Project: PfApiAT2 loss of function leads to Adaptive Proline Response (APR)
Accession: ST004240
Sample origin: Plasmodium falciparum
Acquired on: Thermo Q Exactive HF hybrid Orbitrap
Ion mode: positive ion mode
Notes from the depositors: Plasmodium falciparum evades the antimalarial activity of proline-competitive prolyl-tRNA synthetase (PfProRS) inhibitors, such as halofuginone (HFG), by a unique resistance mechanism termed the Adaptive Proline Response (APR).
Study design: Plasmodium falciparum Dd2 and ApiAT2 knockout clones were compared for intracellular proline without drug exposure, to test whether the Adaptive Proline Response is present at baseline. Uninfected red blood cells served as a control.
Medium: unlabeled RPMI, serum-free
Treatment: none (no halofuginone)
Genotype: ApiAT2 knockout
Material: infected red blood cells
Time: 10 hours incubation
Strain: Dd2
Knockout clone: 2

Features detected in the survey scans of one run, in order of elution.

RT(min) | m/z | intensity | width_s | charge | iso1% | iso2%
1.81 | 589.480 | 3.4e5 | 4 | - | - | -
1.81 | 502.243 | 2.8e5 | 4 | - | - | -
1.81 | 159.117 | 2.7e5 | 3 | - | - | -
1.81 | 469.235 | 2.4e5 | 3 | - | - | -
1.81 | 575.502 | 9.7e5 | 3 | - | - | -
1.81 | 621.544 | 9.2e5 | 3 | - | - | -
1.81 | 398.241 | 7.9e5 | 3 | - | - | -
1.81 | 219.210 | 5.7e5 | 2 | - | - | -
1.81 | 587.297 | 5.4e5 | 2 | 1 | 43 | -
1.81 | 92.336 | 5.1e5 | 2 | - | - | -
1.81 | 361.273 | 5.0e5 | 3 | - | - | -
1.81 | 105.070 | 5.0e5 | 3 | - | - | -
1.81 | 377.262 | 4.5e5 | 3 | - | - | -
1.81 | 272.969 | 4.5e5 | 2 | - | - | -
1.81 | 586.540 | 4.1e5 | 3 | - | - | -
1.81 | 229.194 | 4.0e5 | 2 | - | - | -
1.81 | 661.155 | 4.0e5 | 2 | 1 | 46 | -
1.81 | 201.164 | 4.0e5 | 7 | - | - | -
1.81 | 625.177 | 3.9e5 | 2 | - | - | -
1.81 | 359.159 | 3.2e5 | 3 | - | - | -
1.81 | 245.226 | 3.2e5 | 4 | - | - | -
1.81 | 191.106 | 3.1e5 | 4 | - | - | -
1.81 | 476.336 | 3.0e5 | 3 | - | - | -
1.81 | 227.033 | 2.9e5 | 4 | - | - | -
1.81 | 439.341 | 2.9e5 | 4 | - | - | -
1.81 | 271.242 | 2.6e5 | 2 | - | - | -
1.81 | 671.559 | 2.5e5 | 4 | - | - | -
1.81 | 299.273 | 2.4e5 | 2 | - | - | -
1.81 | 179.179 | 2.3e5 | 2 | - | - | -
1.81 | 399.325 | 1.5e6 | 3 | 1 | 28 | -
1.81 | 421.316 | 1.3e6 | 4 | 1 | 25 | -
1.81 | 463.205 | 8.3e5 | 4 | - | - | -
1.81 | 149.132 | 7.3e5 | 3 | - | - | -
1.81 | 616.175 | 6.4e5 | 2 | 1 | 55 | -
1.81 | 189.164 | 6.2e5 | 3 | - | - | -
1.81 | 123.117 | 4.5e5 | 3 | - | - | -
1.81 | 189.127 | 3.8e5 | 3 | - | - | -
1.81 | 163.148 | 3.8e5 | 3 | - | - | -
1.81 | 135.080 | 3.7e5 | 5 | - | - | -
1.81 | 615.424 | 3.0e5 | 2 | - | - | -
